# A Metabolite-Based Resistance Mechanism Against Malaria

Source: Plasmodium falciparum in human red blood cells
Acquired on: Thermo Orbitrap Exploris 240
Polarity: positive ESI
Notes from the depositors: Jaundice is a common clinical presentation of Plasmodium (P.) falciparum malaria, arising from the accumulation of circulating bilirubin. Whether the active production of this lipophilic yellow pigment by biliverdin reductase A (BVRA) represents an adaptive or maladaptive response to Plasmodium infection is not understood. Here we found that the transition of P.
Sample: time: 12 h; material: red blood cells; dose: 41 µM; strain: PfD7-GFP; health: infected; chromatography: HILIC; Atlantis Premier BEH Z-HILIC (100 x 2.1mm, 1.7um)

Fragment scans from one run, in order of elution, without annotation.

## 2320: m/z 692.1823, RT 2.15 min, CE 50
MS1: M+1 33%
* 173.131;253
* 230.924;276
* 498.154;399
* 557.165;726
* 614.182;271
* 616.174;1000

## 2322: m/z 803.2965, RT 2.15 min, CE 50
* 497.138;458
* 498.152;792
* 557.166;979
* 616.176;1000

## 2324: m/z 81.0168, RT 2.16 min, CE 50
* 42.034;30
* 52.905;20
* 63.006;96
* 65.994;164
* 81.017;1000

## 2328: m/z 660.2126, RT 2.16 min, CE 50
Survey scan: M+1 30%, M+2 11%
* 483.129;563
* 485.143;970
* 497.143;525
* 498.151;1000
* 544.155;589
* 557.161;784
* 558.167;542
* 615.171;431
* 616.176;657
* 617.180;943

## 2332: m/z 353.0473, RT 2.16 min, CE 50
* 99.876;246
* 106.931;295
* 141.008;225
* 141.865;238
* 232.000;241
* 266.191;233
* 271.076;416
* 353.048;1000

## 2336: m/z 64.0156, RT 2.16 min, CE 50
* 48.708;808
* 52.888;1000

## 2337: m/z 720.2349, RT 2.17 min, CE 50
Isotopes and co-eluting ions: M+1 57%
* 165.911;260
* 468.958;257
* 497.142;377
* 498.149;710
* 557.160;662
* 604.808;243
* 616.176;1000

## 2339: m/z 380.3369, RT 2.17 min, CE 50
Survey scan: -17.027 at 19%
* 50.845;822
* 51.477;764
* 53.634;759
* 61.437;845
* 83.948;792
* 107.349;1000
* 112.084;777
* 156.429;867

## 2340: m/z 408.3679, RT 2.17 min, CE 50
* 51.619;989
* 62.043;962
* 66.797;918
* 85.451;855
* 99.462;860
* 162.295;1000

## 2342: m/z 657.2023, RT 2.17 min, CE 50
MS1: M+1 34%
* 93.019;811
* 235.214;848
* 307.305;743
* 498.141;971
* 616.167;1000

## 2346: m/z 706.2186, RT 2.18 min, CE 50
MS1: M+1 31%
* 122.895;190
* 186.809;199
* 497.139;293
* 498.153;328
* 557.164;786
* 616.173;1000

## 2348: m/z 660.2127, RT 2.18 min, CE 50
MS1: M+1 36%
* 77.927;152
* 156.985;134
* 175.219;124
* 220.175;133
* 483.129;323
* 497.143;433
* 498.152;725
* 557.163;799
* 616.179;1000
* 632.163;164

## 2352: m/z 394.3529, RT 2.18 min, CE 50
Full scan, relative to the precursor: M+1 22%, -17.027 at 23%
* 62.945;833
* 89.060;1000
* 215.782;917
* 215.806;729
* 374.315;685

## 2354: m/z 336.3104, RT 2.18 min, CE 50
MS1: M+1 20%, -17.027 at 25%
* 68.005;1000
* 120.994;957
* 124.146;822
* 212.174;799

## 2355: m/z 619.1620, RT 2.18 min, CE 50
* 484.122;132
* 485.128;152
* 486.133;162
* 498.145;231
* 499.152;503
* 500.151;685
* 501.155;797
* 558.168;158
* 559.168;154
* 560.170;1000

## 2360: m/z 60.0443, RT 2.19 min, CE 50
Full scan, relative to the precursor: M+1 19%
* 42.034;12
* 43.018;337
* 60.044;1000

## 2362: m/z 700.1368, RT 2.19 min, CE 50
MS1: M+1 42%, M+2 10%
* 82.301;1000
* 101.832;745
* 110.237;752
* 151.227;941
* 158.908;745
* 499.743;916
* 617.184;897

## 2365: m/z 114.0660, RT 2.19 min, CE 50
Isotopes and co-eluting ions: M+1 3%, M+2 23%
* 44.049;1000
* 114.066;976

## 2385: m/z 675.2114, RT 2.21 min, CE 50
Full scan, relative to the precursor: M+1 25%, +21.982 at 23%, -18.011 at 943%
* 161.994;349
* 498.146;492
* 558.185;418
* 616.183;576
* 617.179;1000

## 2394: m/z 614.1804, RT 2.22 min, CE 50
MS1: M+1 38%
* 465.101;28
* 466.109;44
* 479.115;26
* 480.123;88
* 481.131;148
* 494.138;45
* 495.147;490
* 496.155;815
* 555.167;800
* 614.180;1000

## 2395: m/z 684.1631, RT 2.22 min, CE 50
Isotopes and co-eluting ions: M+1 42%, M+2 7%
* 498.152;194
* 521.139;1000
* 521.227;72
* 550.176;100
* 562.174;71
* 579.143;134
* 594.166;594
* 612.182;167
* 638.163;154
* 656.169;213

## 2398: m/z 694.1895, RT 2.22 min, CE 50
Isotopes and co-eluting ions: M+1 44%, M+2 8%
* 93.872;56
* 222.802;79
* 438.331;53
* 482.123;68
* 483.126;96
* 497.145;466
* 498.150;684
* 557.164;753
* 616.175;1000
* 648.494;55

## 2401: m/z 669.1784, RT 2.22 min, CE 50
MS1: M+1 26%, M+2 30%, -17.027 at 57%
* 170.021;308
* 498.153;615
* 557.165;780
* 616.178;1000

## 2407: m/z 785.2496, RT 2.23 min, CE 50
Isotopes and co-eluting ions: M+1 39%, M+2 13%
* 103.958;71
* 123.973;66
* 416.720;82
* 483.123;131
* 497.141;347
* 498.150;555
* 557.163;910
* 616.176;1000
* 751.485;82

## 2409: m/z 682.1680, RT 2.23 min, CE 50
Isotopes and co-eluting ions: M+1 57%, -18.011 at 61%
* 112.878;941
* 119.895;785
* 190.125;861
* 414.140;1000

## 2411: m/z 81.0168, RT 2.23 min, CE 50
* 42.034;34
* 63.006;96
* 65.994;196
* 81.017;1000

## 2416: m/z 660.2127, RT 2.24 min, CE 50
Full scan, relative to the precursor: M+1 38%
* 483.128;459
* 484.133;434
* 485.142;728
* 497.141;562
* 498.150;1000
* 543.153;360
* 544.158;540
* 557.158;938
* 558.161;361
* 617.185;605

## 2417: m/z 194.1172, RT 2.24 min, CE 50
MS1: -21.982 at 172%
* 46.072;251
* 58.065;302
* 107.049;347
* 132.136;251
* 135.044;1000
* 194.118;559

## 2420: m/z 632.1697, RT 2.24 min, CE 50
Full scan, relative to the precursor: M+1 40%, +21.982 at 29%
* 72.677;250
* 72.897;243
* 86.421;246
* 86.492;263
* 94.362;273
* 124.294;268
* 603.161;351
* 632.175;1000

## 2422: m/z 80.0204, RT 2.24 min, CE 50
* 42.034;305
* 62.014;541
* 63.998;475
* 64.997;727
* 65.001;435
* 75.981;301
* 80.020;1000

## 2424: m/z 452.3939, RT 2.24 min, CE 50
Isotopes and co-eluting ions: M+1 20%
* 72.143;578
* 89.059;1000
* 155.499;622
* 251.541;642
* 358.702;648

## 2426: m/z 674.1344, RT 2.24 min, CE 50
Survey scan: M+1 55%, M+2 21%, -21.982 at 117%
* 270.074;266
* 289.917;276
* 449.377;263
* 497.147;260
* 498.150;653
* 521.144;390
* 557.165;1000
* 616.177;808

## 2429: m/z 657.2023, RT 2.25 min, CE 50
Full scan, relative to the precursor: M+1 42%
* 100.933;976
* 102.788;919
* 110.296;818
* 560.673;1000

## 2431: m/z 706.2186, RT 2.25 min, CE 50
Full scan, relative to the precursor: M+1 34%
* 114.898;194
* 147.908;175
* 171.096;167
* 209.137;188
* 498.149;589
* 557.165;566
* 616.174;1000

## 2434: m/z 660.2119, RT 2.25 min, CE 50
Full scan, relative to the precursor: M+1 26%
* 460.274;105
* 483.127;144
* 485.357;109
* 497.144;356
* 498.150;441
* 557.161;702
* 573.162;114
* 616.176;1000
* 632.173;131

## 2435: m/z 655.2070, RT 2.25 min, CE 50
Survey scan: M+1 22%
* 106.099;823
* 117.858;941
* 202.060;790
* 214.812;1000
* 223.251;812
* 282.742;797

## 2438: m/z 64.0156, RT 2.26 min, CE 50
* 54.408;1000
* 56.720;711

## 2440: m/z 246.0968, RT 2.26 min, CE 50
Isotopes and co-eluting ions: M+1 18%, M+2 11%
* 52.643;648
* 83.272;618
* 97.065;714
* 149.479;608
* 213.152;542
* 228.431;1000

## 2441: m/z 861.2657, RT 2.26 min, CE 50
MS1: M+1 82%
* 174.177;96
* 192.899;88
* 483.128;128
* 497.143;307
* 498.148;682
* 557.164;734
* 616.176;1000

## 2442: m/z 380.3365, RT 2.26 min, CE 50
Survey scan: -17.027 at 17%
* 69.739;815
* 74.040;891
* 101.607;1000
* 104.352;931
* 282.553;896

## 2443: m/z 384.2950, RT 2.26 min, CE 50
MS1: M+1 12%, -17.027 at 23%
* 53.805;753
* 57.232;1000
* 59.049;841
* 69.737;723
* 138.302;724
* 157.275;773
* 228.431;877
* 266.081;828
* 327.042;755

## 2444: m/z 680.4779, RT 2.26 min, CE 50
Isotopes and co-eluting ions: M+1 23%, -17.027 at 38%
* 99.633;777
* 122.626;794
* 150.344;1000
* 156.707;943
* 186.677;849
* 372.118;841

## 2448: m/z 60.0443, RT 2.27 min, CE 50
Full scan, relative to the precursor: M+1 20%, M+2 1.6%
* 42.034;10
* 43.018;327
* 60.044;1000

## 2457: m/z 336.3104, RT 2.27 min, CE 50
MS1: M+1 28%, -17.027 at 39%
* 53.634;990
* 56.895;915
* 101.704;1000

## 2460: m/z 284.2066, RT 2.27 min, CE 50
* 51.611;806
* 56.181;824
* 66.937;902
* 70.609;1000
* 120.029;879

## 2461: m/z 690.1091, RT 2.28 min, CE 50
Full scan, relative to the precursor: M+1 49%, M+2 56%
* 110.856;309
* 224.951;302
* 498.154;638
* 557.166;630
* 616.181;1000

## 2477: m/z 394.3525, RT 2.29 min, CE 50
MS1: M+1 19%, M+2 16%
* 73.310;939
* 92.381;1000
* 92.593;834
* 170.608;948
* 241.850;990

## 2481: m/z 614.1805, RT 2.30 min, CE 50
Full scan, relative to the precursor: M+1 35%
* 465.100;25
* 466.109;54
* 479.118;30
* 480.124;89
* 481.132;142
* 494.140;31
* 495.147;500
* 496.155;770
* 555.167;815
* 614.181;1000

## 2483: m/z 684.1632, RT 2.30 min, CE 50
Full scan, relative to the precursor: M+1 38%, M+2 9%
* 177.014;87
* 498.151;218
* 521.140;1000
* 550.184;94
* 579.145;142
* 594.169;608
* 612.180;218
* 638.156;100
* 656.164;164
* 659.489;83

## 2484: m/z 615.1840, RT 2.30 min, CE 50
* 467.108;51
* 481.127;70
* 482.134;149
* 495.144;93
* 496.150;552
* 497.156;813
* 498.150;136
* 556.170;812
* 557.161;151
* 615.184;1000

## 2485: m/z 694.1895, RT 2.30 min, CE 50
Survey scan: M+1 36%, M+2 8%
* 118.853;58
* 482.121;109
* 483.128;125
* 497.142;358
* 498.150;548
* 557.162;704
* 616.175;1000

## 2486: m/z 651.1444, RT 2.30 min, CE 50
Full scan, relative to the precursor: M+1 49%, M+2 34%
* 482.121;235
* 483.127;425
* 497.142;531
* 498.152;451
* 541.135;228
* 542.141;338
* 557.161;500
* 615.168;1000
* 616.181;228
* 651.144;262

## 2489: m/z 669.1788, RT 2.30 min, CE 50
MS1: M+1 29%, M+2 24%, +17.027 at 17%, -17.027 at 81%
* 112.135;391
* 140.075;451
* 264.162;416
* 481.112;384
* 497.143;544
* 498.150;1000
* 557.159;577
* 616.182;927

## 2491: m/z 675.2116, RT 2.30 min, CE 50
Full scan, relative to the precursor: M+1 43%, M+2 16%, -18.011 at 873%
* 145.094;677
* 165.216;697
* 216.835;721
* 530.388;818
* 558.159;1000
* 571.557;734
* 576.858;776

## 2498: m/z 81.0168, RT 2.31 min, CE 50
* 63.006;118
* 64.014;33
* 65.994;251
* 81.017;1000

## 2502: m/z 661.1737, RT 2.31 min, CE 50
* 483.129;430
* 485.139;719
* 497.143;423
* 498.152;1000
* 499.153;301
* 544.152;421
* 557.167;658
* 558.168;466
* 616.174;366
* 617.180;783

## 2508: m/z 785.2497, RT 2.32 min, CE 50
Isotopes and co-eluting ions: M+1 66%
* 118.069;76
* 130.130;75
* 217.851;82
* 339.350;84
* 483.126;115
* 497.143;286
* 498.152;667
* 557.164;716
* 616.176;1000
* 738.266;78

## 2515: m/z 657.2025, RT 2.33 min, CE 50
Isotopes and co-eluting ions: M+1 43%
* 104.971;751
* 115.848;881
* 372.344;937
* 495.393;1000

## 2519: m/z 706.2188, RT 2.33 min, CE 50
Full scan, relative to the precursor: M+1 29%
* 483.121;217
* 498.149;334
* 557.163;1000
* 616.178;833

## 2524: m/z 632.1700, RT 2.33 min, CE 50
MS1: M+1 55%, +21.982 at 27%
* 76.707;306
* 87.012;291
* 89.750;310
* 101.803;322
* 110.267;307
* 131.816;353
* 228.420;348
* 572.154;380
* 632.167;1000

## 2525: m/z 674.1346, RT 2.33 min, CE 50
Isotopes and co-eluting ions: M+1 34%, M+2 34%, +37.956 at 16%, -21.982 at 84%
* 83.020;268
* 253.046;238
* 469.003;258
* 497.141;383
* 498.151;822
* 501.779;272
* 521.136;276
* 557.166;1000
* 594.165;273
* 616.180;875

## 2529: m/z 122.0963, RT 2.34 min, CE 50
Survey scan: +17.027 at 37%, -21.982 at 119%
* 43.045;58
* 122.096;1000

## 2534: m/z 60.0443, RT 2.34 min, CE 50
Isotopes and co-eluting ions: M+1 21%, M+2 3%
* 42.034;8
* 43.018;333
* 60.044;1000

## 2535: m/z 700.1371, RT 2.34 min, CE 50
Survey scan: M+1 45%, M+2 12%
* 190.486;759
* 382.675;721
* 498.151;1000
* 554.573;736

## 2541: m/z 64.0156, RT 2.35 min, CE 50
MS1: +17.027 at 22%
* 43.102;910
* 54.241;1000

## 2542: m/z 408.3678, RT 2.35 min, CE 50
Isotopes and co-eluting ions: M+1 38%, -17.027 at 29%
* 62.914;835
* 306.710;1000
* 317.722;817
* 329.240;916

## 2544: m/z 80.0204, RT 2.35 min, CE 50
* 55.047;334
* 62.014;780
* 63.998;817
* 64.997;450
* 65.001;586
* 80.020;1000

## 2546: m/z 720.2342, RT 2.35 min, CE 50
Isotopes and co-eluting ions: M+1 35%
* 218.417;380
* 498.145;591
* 557.164;1000
* 616.179;983

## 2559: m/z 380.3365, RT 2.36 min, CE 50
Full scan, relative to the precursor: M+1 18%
* 54.689;884
* 60.903;874
* 62.367;853
* 95.916;957
* 342.336;1000

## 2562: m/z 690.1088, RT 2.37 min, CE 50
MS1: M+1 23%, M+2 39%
* 314.344;293
* 341.729;311
* 497.145;347
* 498.154;669
* 557.165;1000
* 616.176;942

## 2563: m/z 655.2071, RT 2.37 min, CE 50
* 180.649;1000
* 272.063;929
* 428.042;928

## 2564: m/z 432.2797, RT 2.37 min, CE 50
* 89.059;1000
* 102.376;832
* 139.157;944
* 163.639;775
* 168.304;817
* 173.128;747

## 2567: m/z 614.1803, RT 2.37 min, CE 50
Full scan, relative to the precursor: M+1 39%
* 465.100;30
* 466.109;56
* 479.116;24
* 480.123;92
* 481.130;162
* 494.139;42
* 495.147;503
* 496.155;758
* 555.167;786
* 614.181;1000

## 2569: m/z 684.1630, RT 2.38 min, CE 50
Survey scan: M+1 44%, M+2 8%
* 465.811;68
* 498.149;193
* 521.139;1000
* 535.153;83
* 550.183;88
* 579.149;157
* 594.168;706
* 612.179;185
* 638.164;180
* 656.174;138

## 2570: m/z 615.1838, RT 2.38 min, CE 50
* 481.124;81
* 482.134;158
* 483.131;53
* 495.144;54
* 496.150;540
* 497.156;678
* 498.149;151
* 556.171;742
* 557.162;134
* 615.183;1000

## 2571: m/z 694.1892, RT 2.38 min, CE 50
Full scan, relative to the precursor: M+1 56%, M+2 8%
* 72.942;90
* 483.122;115
* 497.143;382
* 498.148;608
* 557.162;771
* 616.176;1000

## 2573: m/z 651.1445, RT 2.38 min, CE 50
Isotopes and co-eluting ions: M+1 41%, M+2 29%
* 482.118;385
* 483.124;433
* 496.132;156
* 497.142;489
* 498.151;479
* 541.132;313
* 542.143;327
* 557.163;562
* 615.168;1000
* 651.147;334

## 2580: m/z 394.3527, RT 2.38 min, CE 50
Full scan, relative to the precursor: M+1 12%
* 50.842;702
* 62.290;696
* 77.869;665
* 89.060;719
* 100.498;679
* 122.571;755
* 132.460;763
* 220.638;901
* 239.440;757
* 394.351;1000

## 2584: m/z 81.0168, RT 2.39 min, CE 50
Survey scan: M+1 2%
* 42.034;49
* 63.007;108
* 65.994;238
* 81.017;1000

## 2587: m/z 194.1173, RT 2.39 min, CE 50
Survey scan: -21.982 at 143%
* 44.543;235
* 58.276;234
* 61.791;228
* 87.795;262
* 102.597;256
* 113.283;277
* 115.408;231
* 135.044;1000
* 191.801;273
* 194.117;903

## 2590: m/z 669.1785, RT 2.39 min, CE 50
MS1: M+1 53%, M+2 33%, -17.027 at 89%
* 184.123;257
* 216.919;283
* 275.725;305
* 498.150;476
* 557.166;1000
* 616.180;843

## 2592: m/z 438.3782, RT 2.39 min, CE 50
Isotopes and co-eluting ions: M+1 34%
* 82.754;793
* 83.787;701
* 89.060;1000
* 106.334;747
* 245.738;774
* 268.426;643
* 269.878;711
* 295.489;679

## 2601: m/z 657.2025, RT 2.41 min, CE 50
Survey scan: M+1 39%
* 107.831;942
* 124.349;847
* 132.815;849
* 135.241;946
* 202.619;839
* 206.335;845
* 356.805;870
* 616.182;1000

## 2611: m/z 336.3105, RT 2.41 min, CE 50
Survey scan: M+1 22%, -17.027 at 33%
* 64.808;789
* 65.866;927
* 82.303;837
* 94.484;1000
* 302.925;928

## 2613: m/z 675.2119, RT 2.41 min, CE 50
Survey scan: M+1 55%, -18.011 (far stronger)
* 87.052;693
* 315.053;600
* 401.116;583
* 472.368;642
* 498.140;766
* 499.164;705
* 554.198;598
* 617.178;1000

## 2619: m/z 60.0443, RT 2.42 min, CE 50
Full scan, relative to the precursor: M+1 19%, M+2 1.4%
* 42.034;11
* 43.018;352
* 60.044;1000

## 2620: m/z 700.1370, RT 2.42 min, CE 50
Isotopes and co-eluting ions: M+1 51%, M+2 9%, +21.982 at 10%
* 97.824;485
* 99.400;504
* 105.789;513
* 122.200;540
* 405.560;503
* 610.138;1000
* 675.943;601

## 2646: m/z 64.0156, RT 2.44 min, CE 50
* 56.470;1000
* 56.779;962

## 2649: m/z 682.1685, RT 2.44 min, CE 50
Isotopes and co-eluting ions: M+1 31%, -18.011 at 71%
* 88.663;967
* 102.444;1000
* 130.161;945
* 149.541;920
* 190.419;956
* 216.972;923
* 572.001;935

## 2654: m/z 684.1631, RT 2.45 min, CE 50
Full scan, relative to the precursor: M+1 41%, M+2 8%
* 198.162;72
* 498.151;197
* 521.139;1000
* 550.183;84
* 594.170;625
* 612.180;181
* 638.158;143
* 656.171;204

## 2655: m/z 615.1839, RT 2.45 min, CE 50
* 481.127;90
* 482.136;133
* 483.131;50
* 495.147;91
* 496.151;518
* 497.157;699
* 498.152;135
* 556.171;655
* 557.161;135
* 615.184;1000

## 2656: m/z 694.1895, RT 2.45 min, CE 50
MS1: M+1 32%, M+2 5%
* 130.987;131
* 215.166;128
* 468.088;117
* 475.192;129
* 483.134;118
* 497.144;396
* 498.148;686
* 557.158;692
* 616.177;1000
* 623.121;114

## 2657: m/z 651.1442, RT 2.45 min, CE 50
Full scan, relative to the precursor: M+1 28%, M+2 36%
* 468.103;152
* 482.121;364
* 483.126;358
* 497.144;563
* 498.151;574
* 541.134;143
* 542.141;374
* 557.165;530
* 615.166;1000
* 651.148;314

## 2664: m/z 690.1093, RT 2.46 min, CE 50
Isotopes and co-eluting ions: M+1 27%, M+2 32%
* 90.017;214
* 94.029;255
* 156.034;285
* 498.153;455
* 557.166;807
* 616.179;1000

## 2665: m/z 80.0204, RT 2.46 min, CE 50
* 62.014;767
* 63.998;722
* 64.997;848
* 65.001;753
* 80.020;1000

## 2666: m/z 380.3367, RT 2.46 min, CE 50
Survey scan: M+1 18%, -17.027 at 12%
* 123.565;1000
* 126.732;801
* 172.596;783
* 219.470;823
* 323.305;887
* 358.199;733

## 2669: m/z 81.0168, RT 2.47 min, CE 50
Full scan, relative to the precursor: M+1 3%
* 54.034;48
* 63.007;139
* 65.993;219
* 81.017;1000

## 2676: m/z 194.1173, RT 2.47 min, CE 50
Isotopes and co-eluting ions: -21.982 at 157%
* 60.021;321
* 64.896;258
* 100.983;272
* 107.050;321
* 135.044;1000
* 194.117;824

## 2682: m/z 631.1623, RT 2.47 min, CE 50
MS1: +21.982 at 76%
* 148.973;869
* 207.989;844
* 450.297;954
* 462.096;1000

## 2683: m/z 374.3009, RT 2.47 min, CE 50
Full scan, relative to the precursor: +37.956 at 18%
* 51.603;959
* 76.996;836
* 141.752;818
* 143.624;1000
* 145.022;879
